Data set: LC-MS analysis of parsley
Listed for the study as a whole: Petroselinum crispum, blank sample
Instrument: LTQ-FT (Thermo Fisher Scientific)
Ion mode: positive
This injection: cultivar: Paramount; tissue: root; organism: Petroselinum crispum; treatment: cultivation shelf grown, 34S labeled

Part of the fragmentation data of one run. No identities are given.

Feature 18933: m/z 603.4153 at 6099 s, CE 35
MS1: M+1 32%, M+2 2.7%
mz:286.355 | y:78
mz:343.265 | y:95
mz:345.365 | y:77
mz:346.380 | y:41
mz:409.307 | y:872
mz:410.471 | y:78
mz:425.369 | y:44
mz:451.455 | y:86
mz:477.352 | y:54
mz:557.487 | y:47
mz:585.474 | y:1000
mz:586.551 | y:305

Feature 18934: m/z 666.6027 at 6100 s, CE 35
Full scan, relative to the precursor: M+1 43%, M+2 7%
mz:190.956 | y:123
mz:322.337 | y:229
mz:328.324 | y:250
mz:336.182 | y:264
mz:338.372 | y:178
mz:353.353 | y:159
mz:456.373 | y:241
mz:457.409 | y:182
mz:497.304 | y:129
mz:525.601 | y:242
mz:529.419 | y:172
mz:537.660 | y:196
mz:582.594 | y:218
mz:609.992 | y:188
mz:610.715 | y:136
mz:621.576 | y:303
mz:630.844 | y:272
mz:638.963 | y:225
mz:647.385 | y:547
mz:648.103 | y:1000
mz:648.842 | y:737
mz:649.497 | y:410

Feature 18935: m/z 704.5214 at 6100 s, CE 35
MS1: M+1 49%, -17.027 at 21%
mz:209.099 | y:141
mz:215.815 | y:157
mz:388.458 | y:205
mz:393.405 | y:273
mz:421.436 | y:233
mz:427.368 | y:173
mz:462.935 | y:188
mz:498.606 | y:144
mz:507.706 | y:167
mz:536.702 | y:165
mz:567.599 | y:142
mz:575.546 | y:242
mz:592.844 | y:150
mz:644.936 | y:193
mz:645.822 | y:268
mz:649.302 | y:228
mz:657.467 | y:173
mz:660.318 | y:302
mz:670.099 | y:141
mz:685.695 | y:356
mz:686.630 | y:1000
mz:688.195 | y:282

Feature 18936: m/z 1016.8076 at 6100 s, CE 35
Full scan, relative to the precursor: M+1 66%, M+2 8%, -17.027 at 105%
mz:327.404 | y:595
mz:391.335 | y:292
mz:459.503 | y:521
mz:496.601 | y:294
mz:503.666 | y:343
mz:518.807 | y:439
mz:601.702 | y:309
mz:616.398 | y:380
mz:644.109 | y:283
mz:727.522 | y:948
mz:750.823 | y:396
mz:763.771 | y:338
mz:863.920 | y:282
mz:869.959 | y:345
mz:919.102 | y:396
mz:928.410 | y:377
mz:956.855 | y:390
mz:958.098 | y:610
mz:998.082 | y:320
mz:999.055 | y:1000
mz:1000.038 | y:424
mz:1001.618 | y:284

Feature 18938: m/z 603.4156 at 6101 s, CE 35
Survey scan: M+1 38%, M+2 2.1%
mz:193.108 | y:44
mz:205.092 | y:68
mz:286.320 | y:211
mz:344.302 | y:44
mz:371.334 | y:57
mz:374.436 | y:62
mz:388.208 | y:55
mz:421.454 | y:57
mz:433.353 | y:49
mz:449.488 | y:93
mz:451.317 | y:230
mz:477.573 | y:97
mz:484.710 | y:61
mz:526.659 | y:51
mz:540.669 | y:59
mz:543.521 | y:81
mz:545.478 | y:74
mz:557.617 | y:51
mz:567.569 | y:70
mz:584.678 | y:279
mz:585.569 | y:1000
mz:586.640 | y:107

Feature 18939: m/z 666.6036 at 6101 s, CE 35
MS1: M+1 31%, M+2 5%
mz:191.224 | y:227
mz:215.174 | y:67
mz:216.193 | y:148
mz:298.716 | y:112
mz:336.361 | y:95
mz:369.817 | y:132
mz:406.027 | y:72
mz:413.284 | y:156
mz:417.373 | y:90
mz:428.021 | y:125
mz:438.432 | y:80
mz:465.319 | y:85
mz:474.551 | y:582
mz:478.197 | y:98
mz:520.403 | y:82
mz:557.978 | y:72
mz:610.323 | y:163
mz:634.505 | y:149
mz:638.669 | y:326
mz:647.694 | y:1000
mz:648.606 | y:962
mz:649.860 | y:276

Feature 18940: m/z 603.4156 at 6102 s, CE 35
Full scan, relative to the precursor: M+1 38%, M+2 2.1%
mz:205.161 | y:65
mz:286.305 | y:96
mz:345.353 | y:110
mz:346.365 | y:60
mz:361.248 | y:41
mz:388.212 | y:45
mz:409.391 | y:356
mz:425.335 | y:61
mz:433.436 | y:48
mz:449.449 | y:47
mz:451.418 | y:96
mz:477.482 | y:47
mz:557.526 | y:52
mz:568.524 | y:53
mz:585.498 | y:1000
mz:586.526 | y:250

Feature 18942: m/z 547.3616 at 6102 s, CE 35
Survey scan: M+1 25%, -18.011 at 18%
mz:297.301 | y:96
mz:365.176 | y:154
mz:376.919 | y:165
mz:391.089 | y:134
mz:395.336 | y:89
mz:403.265 | y:161
mz:406.418 | y:127
mz:459.358 | y:212
mz:462.372 | y:104
mz:463.567 | y:103
mz:475.576 | y:125
mz:487.463 | y:231
mz:489.458 | y:282
mz:500.511 | y:107
mz:501.459 | y:206
mz:503.974 | y:98
mz:511.765 | y:110
mz:517.600 | y:97
mz:518.561 | y:629
mz:519.600 | y:133
mz:528.667 | y:419
mz:529.545 | y:1000

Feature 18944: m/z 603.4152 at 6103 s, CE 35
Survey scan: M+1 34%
mz:205.198 | y:75
mz:286.281 | y:95
mz:345.368 | y:133
mz:360.419 | y:49
mz:362.076 | y:72
mz:403.481 | y:42
mz:409.488 | y:49
mz:423.297 | y:42
mz:425.405 | y:50
mz:433.439 | y:44
mz:449.459 | y:86
mz:451.426 | y:116
mz:477.518 | y:110
mz:543.561 | y:44
mz:545.505 | y:45
mz:567.641 | y:52
mz:584.436 | y:169
mz:585.553 | y:1000
mz:586.536 | y:73

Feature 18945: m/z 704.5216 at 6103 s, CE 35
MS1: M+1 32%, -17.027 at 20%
mz:257.191 | y:125
mz:345.053 | y:152
mz:369.328 | y:130
mz:410.733 | y:119
mz:453.420 | y:147
mz:498.562 | y:241
mz:524.464 | y:128
mz:525.464 | y:185
mz:556.528 | y:144
mz:573.561 | y:181
mz:609.686 | y:213
mz:619.610 | y:135
mz:642.487 | y:128
mz:660.639 | y:201
mz:667.665 | y:425
mz:673.821 | y:167
mz:675.859 | y:154
mz:676.636 | y:161
mz:685.761 | y:591
mz:686.651 | y:1000
mz:687.676 | y:554
mz:704.529 | y:145

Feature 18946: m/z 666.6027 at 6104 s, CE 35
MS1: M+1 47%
mz:273.256 | y:164
mz:390.363 | y:163
mz:396.376 | y:227
mz:464.678 | y:208
mz:477.152 | y:166
mz:492.138 | y:159
mz:497.527 | y:315
mz:553.626 | y:165
mz:562.516 | y:164
mz:564.266 | y:350
mz:582.730 | y:223
mz:583.493 | y:192
mz:592.432 | y:371
mz:606.342 | y:270
mz:607.210 | y:186
mz:608.510 | y:565
mz:620.909 | y:391
mz:623.099 | y:243
mz:623.794 | y:290
mz:647.983 | y:691
mz:648.738 | y:1000
mz:649.522 | y:611

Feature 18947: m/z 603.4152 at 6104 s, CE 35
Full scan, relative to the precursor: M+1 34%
mz:205.164 | y:40
mz:286.300 | y:61
mz:345.289 | y:69
mz:346.334 | y:62
mz:374.387 | y:49
mz:409.280 | y:762
mz:410.445 | y:75
mz:425.362 | y:41
mz:429.402 | y:60
mz:451.476 | y:57
mz:477.422 | y:60
mz:567.624 | y:41
mz:568.554 | y:73
mz:585.485 | y:1000
mz:586.494 | y:389

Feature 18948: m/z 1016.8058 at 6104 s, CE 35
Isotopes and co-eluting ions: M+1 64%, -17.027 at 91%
mz:327.385 | y:479
mz:328.854 | y:441
mz:381.364 | y:330
mz:527.505 | y:577
mz:583.523 | y:393
mz:601.282 | y:235
mz:685.813 | y:446
mz:714.702 | y:413
mz:727.532 | y:744
mz:730.627 | y:263
mz:745.243 | y:219
mz:765.524 | y:245
mz:769.573 | y:286
mz:796.449 | y:249
mz:811.454 | y:370
mz:818.580 | y:276
mz:853.755 | y:232
mz:954.008 | y:336
mz:957.723 | y:365
mz:970.654 | y:278
mz:997.994 | y:666
mz:998.714 | y:1000

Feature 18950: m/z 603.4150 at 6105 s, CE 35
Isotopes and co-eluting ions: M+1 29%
mz:205.076 | y:67
mz:286.351 | y:80
mz:328.321 | y:50
mz:345.304 | y:105
mz:346.289 | y:57
mz:371.434 | y:44
mz:388.413 | y:48
mz:409.323 | y:96
mz:425.337 | y:70
mz:449.444 | y:56
mz:451.353 | y:141
mz:473.534 | y:49
mz:477.512 | y:79
mz:502.543 | y:45
mz:526.425 | y:62
mz:543.722 | y:46
mz:557.421 | y:52
mz:561.597 | y:60
mz:567.501 | y:84
mz:584.469 | y:192
mz:585.496 | y:1000
mz:586.652 | y:50

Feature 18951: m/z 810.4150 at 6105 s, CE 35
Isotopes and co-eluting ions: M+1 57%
mz:388.304 | y:47
mz:493.228 | y:88
mz:501.518 | y:46
mz:550.346 | y:60
mz:567.481 | y:59
mz:568.401 | y:1000
mz:580.522 | y:50
mz:735.427 | y:71
mz:792.702 | y:63

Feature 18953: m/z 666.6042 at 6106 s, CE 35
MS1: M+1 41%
mz:267.267 | y:119
mz:290.205 | y:151
mz:306.177 | y:188
mz:336.167 | y:262
mz:396.461 | y:136
mz:445.724 | y:87
mz:488.596 | y:195
mz:497.595 | y:113
mz:519.520 | y:202
mz:534.167 | y:143
mz:535.234 | y:105
mz:538.610 | y:108
mz:554.534 | y:101
mz:563.559 | y:140
mz:579.482 | y:83
mz:610.362 | y:117
mz:621.934 | y:131
mz:631.658 | y:133
mz:634.864 | y:245
mz:647.928 | y:1000
mz:648.760 | y:867
mz:649.617 | y:385

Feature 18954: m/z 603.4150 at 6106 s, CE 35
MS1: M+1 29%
mz:205.164 | y:40
mz:343.410 | y:60
mz:345.317 | y:40
mz:409.305 | y:490
mz:451.430 | y:75
mz:477.377 | y:51
mz:567.660 | y:47
mz:585.517 | y:1000
mz:586.558 | y:200

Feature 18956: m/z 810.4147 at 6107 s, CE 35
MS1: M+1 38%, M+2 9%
mz:388.291 | y:53
mz:465.269 | y:43
mz:493.218 | y:111
mz:550.304 | y:62
mz:567.509 | y:80
mz:568.375 | y:1000
mz:580.420 | y:42
mz:735.551 | y:95
mz:792.574 | y:51

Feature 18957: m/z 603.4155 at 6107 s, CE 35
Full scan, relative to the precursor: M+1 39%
mz:286.320 | y:71
mz:306.215 | y:69
mz:345.325 | y:139
mz:346.230 | y:57
mz:376.052 | y:81
mz:425.452 | y:65
mz:429.424 | y:88
mz:431.484 | y:70
mz:449.417 | y:68
mz:451.374 | y:192
mz:473.552 | y:60
mz:542.362 | y:98
mz:543.383 | y:96
mz:545.615 | y:79
mz:557.480 | y:71
mz:559.373 | y:62
mz:561.619 | y:72
mz:567.749 | y:111
mz:571.618 | y:60
mz:584.507 | y:325
mz:585.537 | y:1000
mz:586.493 | y:66

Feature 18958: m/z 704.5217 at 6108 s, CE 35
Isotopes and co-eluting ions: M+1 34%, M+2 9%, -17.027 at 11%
mz:287.307 | y:257
mz:334.410 | y:216
mz:362.412 | y:318
mz:375.257 | y:268
mz:414.502 | y:245
mz:477.334 | y:417
mz:481.017 | y:271
mz:491.551 | y:414
mz:546.372 | y:269
mz:553.360 | y:370
mz:564.838 | y:545
mz:619.155 | y:240
mz:644.518 | y:375
mz:647.785 | y:532
mz:648.871 | y:301
mz:659.412 | y:350
mz:660.672 | y:435
mz:661.308 | y:230
mz:676.391 | y:418
mz:685.913 | y:1000
mz:686.752 | y:679
mz:687.771 | y:346

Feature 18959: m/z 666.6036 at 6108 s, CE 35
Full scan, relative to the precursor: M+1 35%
mz:369.349 | y:109
mz:424.389 | y:215
mz:456.362 | y:113
mz:460.491 | y:115
mz:466.411 | y:231
mz:490.511 | y:334
mz:516.615 | y:240
mz:534.407 | y:120
mz:546.059 | y:257
mz:550.617 | y:108
mz:554.749 | y:253
mz:555.555 | y:110
mz:568.660 | y:159
mz:584.444 | y:156
mz:596.874 | y:244
mz:609.558 | y:209
mz:620.333 | y:128
mz:621.460 | y:203
mz:622.333 | y:192
mz:634.606 | y:118
mz:648.848 | y:1000
mz:652.510 | y:132

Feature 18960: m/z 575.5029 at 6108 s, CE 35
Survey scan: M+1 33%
mz:199.209 | y:116
mz:234.957 | y:115
mz:239.020 | y:277
mz:263.202 | y:785
mz:313.269 | y:292
mz:319.346 | y:847
mz:377.325 | y:156
mz:393.423 | y:334
mz:438.761 | y:104
mz:487.540 | y:168
mz:501.748 | y:187
mz:515.494 | y:167
mz:516.385 | y:185
mz:517.530 | y:130
mz:530.542 | y:240
mz:539.603 | y:120
mz:543.646 | y:155
mz:547.334 | y:157
mz:556.777 | y:396
mz:557.678 | y:1000
mz:558.756 | y:130
mz:560.485 | y:108

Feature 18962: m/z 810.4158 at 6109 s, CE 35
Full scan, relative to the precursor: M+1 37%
mz:493.299 | y:105
mz:550.338 | y:70
mz:568.390 | y:1000
mz:735.528 | y:87

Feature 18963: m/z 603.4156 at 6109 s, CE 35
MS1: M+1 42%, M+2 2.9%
mz:305.369 | y:70
mz:310.340 | y:61
mz:320.336 | y:60
mz:343.188 | y:64
mz:356.080 | y:110
mz:407.273 | y:66
mz:409.372 | y:73
mz:425.471 | y:92
mz:429.525 | y:123
mz:433.512 | y:82
mz:435.227 | y:78
mz:451.476 | y:120
mz:477.489 | y:86
mz:484.829 | y:73
mz:541.705 | y:73
mz:543.342 | y:72
mz:545.509 | y:141
mz:567.422 | y:151
mz:568.701 | y:81
mz:571.568 | y:125
mz:584.730 | y:486
mz:585.522 | y:1000

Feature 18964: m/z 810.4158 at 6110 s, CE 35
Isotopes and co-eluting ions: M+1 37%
mz:493.350 | y:103
mz:550.399 | y:57
mz:568.401 | y:1000
mz:569.355 | y:244
mz:580.317 | y:42
mz:630.306 | y:44
mz:735.513 | y:76
mz:792.524 | y:55

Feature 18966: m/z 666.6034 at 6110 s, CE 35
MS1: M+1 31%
mz:321.327 | y:325
mz:338.255 | y:99
mz:344.010 | y:189
mz:388.314 | y:104
mz:393.439 | y:104
mz:437.231 | y:188
mz:440.410 | y:149
mz:509.577 | y:385
mz:517.276 | y:85
mz:528.642 | y:154
mz:534.655 | y:104
mz:564.667 | y:303
mz:566.064 | y:110
mz:570.442 | y:118
mz:575.379 | y:94
mz:606.540 | y:244
mz:607.676 | y:113
mz:621.493 | y:350
mz:624.537 | y:83
mz:633.895 | y:95
mz:648.072 | y:834
mz:649.478 | y:1000

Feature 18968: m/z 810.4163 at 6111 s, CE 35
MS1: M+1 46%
mz:388.138 | y:41
mz:493.247 | y:95
mz:550.405 | y:61
mz:568.340 | y:1000
mz:580.315 | y:43
mz:735.453 | y:78
mz:792.520 | y:42

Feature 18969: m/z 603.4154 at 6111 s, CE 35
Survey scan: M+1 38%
mz:262.063 | y:90
mz:286.235 | y:110
mz:371.358 | y:80
mz:373.260 | y:104
mz:374.296 | y:113
mz:409.267 | y:110
mz:410.260 | y:75
mz:415.974 | y:95
mz:421.470 | y:81
mz:425.146 | y:86
mz:429.330 | y:100
mz:451.373 | y:341
mz:453.375 | y:84
mz:543.507 | y:82
mz:545.585 | y:194
mz:557.551 | y:150
mz:559.594 | y:106
mz:567.928 | y:81
mz:571.655 | y:80
mz:584.635 | y:626
mz:585.552 | y:1000
mz:586.515 | y:120

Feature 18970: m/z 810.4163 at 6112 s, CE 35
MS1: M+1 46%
mz:493.330 | y:88
mz:568.373 | y:1000
mz:569.396 | y:223
mz:735.470 | y:78
mz:792.562 | y:46

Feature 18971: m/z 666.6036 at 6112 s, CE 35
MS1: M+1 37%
mz:284.182 | y:125
mz:367.404 | y:253
mz:391.402 | y:134
mz:395.486 | y:126
mz:415.391 | y:84
mz:523.632 | y:90
mz:534.445 | y:143
mz:552.416 | y:93
mz:555.986 | y:305
mz:575.536 | y:113
mz:584.007 | y:201
mz:590.754 | y:87
mz:595.345 | y:108
mz:606.435 | y:92
mz:610.492 | y:248
mz:622.683 | y:245
mz:624.444 | y:90
mz:630.900 | y:134
mz:631.695 | y:122
mz:648.425 | y:1000
mz:649.462 | y:223
mz:650.655 | y:111
